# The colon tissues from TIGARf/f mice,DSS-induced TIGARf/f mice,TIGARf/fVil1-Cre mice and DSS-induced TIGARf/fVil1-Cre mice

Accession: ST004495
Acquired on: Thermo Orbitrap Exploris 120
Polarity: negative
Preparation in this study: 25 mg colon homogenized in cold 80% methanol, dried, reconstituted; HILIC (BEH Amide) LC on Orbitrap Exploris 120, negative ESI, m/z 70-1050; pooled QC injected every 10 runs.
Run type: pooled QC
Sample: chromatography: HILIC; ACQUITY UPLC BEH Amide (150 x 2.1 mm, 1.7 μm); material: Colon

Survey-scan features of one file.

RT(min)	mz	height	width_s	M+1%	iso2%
3.29	400.9675	1.5e5	2	-	-
3.29	409.0281	1.4e5	5	-	-
3.29	901.0323	1.4e5	2	-	-
3.29	327.0438	8.1e5	2	-	-
3.29	278.9591	6.8e5	4	-	-
3.29	201.8478	6.0e5	27	-	-
3.29	79.9575	5.5e5	3	-	-
3.29	427.9864	4.9e5	3	-	-
3.29	425.0120	4.9e5	3	-	-
3.29	263.9698	3.7e5	4	-	-
3.29	677.0765	3.4e5	2	-	-
3.29	551.0072	3.3e5	2	-	-
3.29	468.1293	3.3e5	2	-	-
3.29	295.8829	2.9e5	3	-	-
3.29	216.7806	2.6e5	25	-	-
3.29	442.9841	2.6e5	3	-	-
3.29	737.0156	2.3e5	3	-	-
3.29	513.0315	1.9e5	3	-	-
3.29	366.9958	1.7e5	2	-	-
3.29	175.8654	1.6e5	37	-	-
3.29	655.0944	1.5e5	1	-	-
3.29	284.9528	1.5e5	3	-	-
3.29	592.9917	1.5e5	3	-	-
3.29	161.8675	1.4e5	2	-	-
3.29	246.0248	1.4e5	4	-	-
3.30	403.0103	6.2e5	4	12	-
3.30	222.9739	4.9e5	4	-	-
3.30	326.9567	4.4e5	4	-	-
3.30	296.9628	3.3e5	4	-	-
3.30	136.8917	2.9e5	3	-	-
3.30	173.8822	2.9e5	7	-	-
3.30	406.9841	2.9e5	3	-	-
3.30	310.9792	2.4e5	3	-	-
3.30	198.8534	2.1e5	7	-	-
3.30	319.9064	1.9e5	3	-	-
3.30	290.8914	1.7e5	4	-	-
3.30	241.8022	1.4e5	7	-	-
3.30	171.8852	7.5e5	16	-	-
3.30	308.9832	2.5e5	3	-	-
3.30	635.9849	2.2e5	3	-	-
3.31	146.8635	4.5e5	28	-	-
3.31	214.7831	3.0e5	24	-	-
3.31	190.8593	7.9e5	29	-	-
3.31	144.8664	6.6e5	24	-	-
3.31	192.8563	5.4e5	27	-	-
3.31	163.8403	5.4e5	33	-	-
3.31	153.9816	3.0e5	7	-	-
3.31	219.8753	2.2e5	16	-	-
3.32	206.9746	1.9e5	28	-	-
3.32	257.0779	4.3e5	3	-	-
3.33	249.0880	2.2e5	3	-	-
3.34	119.9470	8.4e5	11	-	-
3.34	197.9303	1.7e5	11	-	-
3.34	196.0112	1.6e5	3	-	-
3.34	274.9617	1.4e5	10	-	-
3.35	202.0721	7.6e5	3	11	-
3.35	195.9333	3.9e5	13	-	-
3.35	220.8732	2.7e5	10	-	-
3.35	204.0000	2.5e5	45	-	-
3.35	112.0404	2.4e5	3	-	-
3.35	170.8874	1.7e5	17	-	-
3.35	246.8950	1.8e5	9	-	-
3.35	231.9437	2.5e5	12	-	-
3.36	305.0229	2.0e5	9	-	-
3.36	112.9856	4.1e5	6	-	-
3.36	198.9080	2.3e5	11	-	-
3.36	176.9811	1.6e5	12	-	-
3.37	247.8923	5.9e5	9	-	-
3.37	127.9989	2.5e5	3	-	-
3.38	383.9833	1.3e5	10	-	-
3.39	301.9807	2.8e5	10	-	-
3.39	218.0307	1.4e5	9	-	-
3.40	249.8918	1.8e5	9	-	-
3.40	268.9108	1.6e5	8	-	-
3.42	218.8765	8.2e5	17	-	-
3.42	266.9153	3.9e5	8	-	-
3.42	197.9064	2.4e5	9	-	-
3.45	212.7858	1.5e5	23	-	-
3.46	116.9286	4.3e5	4	-	-
3.46	245.9867	1.6e5	5	-	-
3.47	99.0088	1.5e5	8	-	-
3.47	112.9856	4.1e5	4	-	-
3.48	161.0092	2.5e5	4	-	-
3.49	134.8947	5.4e5	9	-	-
3.49	136.8917	1.8e5	9	-	-
3.49	117.0192	1.6e5	4	-	-
3.50	119.9470	4.3e5	1	-	-
3.52	116.9286	3.4e5	2	-	-
3.52	287.0967	4.5e5	11	15	-
3.52	226.0721	4.5e5	10	16	-
3.52	154.0510	4.4e5	10	11	-
3.52	124.0404	3.2e5	11	-	-
3.53	112.9856	4.6e5	3	-	-
3.53	115.0401	4.9e5	4	-	-
3.53	129.0558	3.6e5	3	-	-
3.54	408.1144	2.9e5	3	18	-
3.54	198.9038	2.0e5	5	-	-
3.55	169.8341	5.8e5	16	-	-
3.55	171.8309	2.0e5	7	-	-
3.56	167.8372	4.6e5	17	-	-
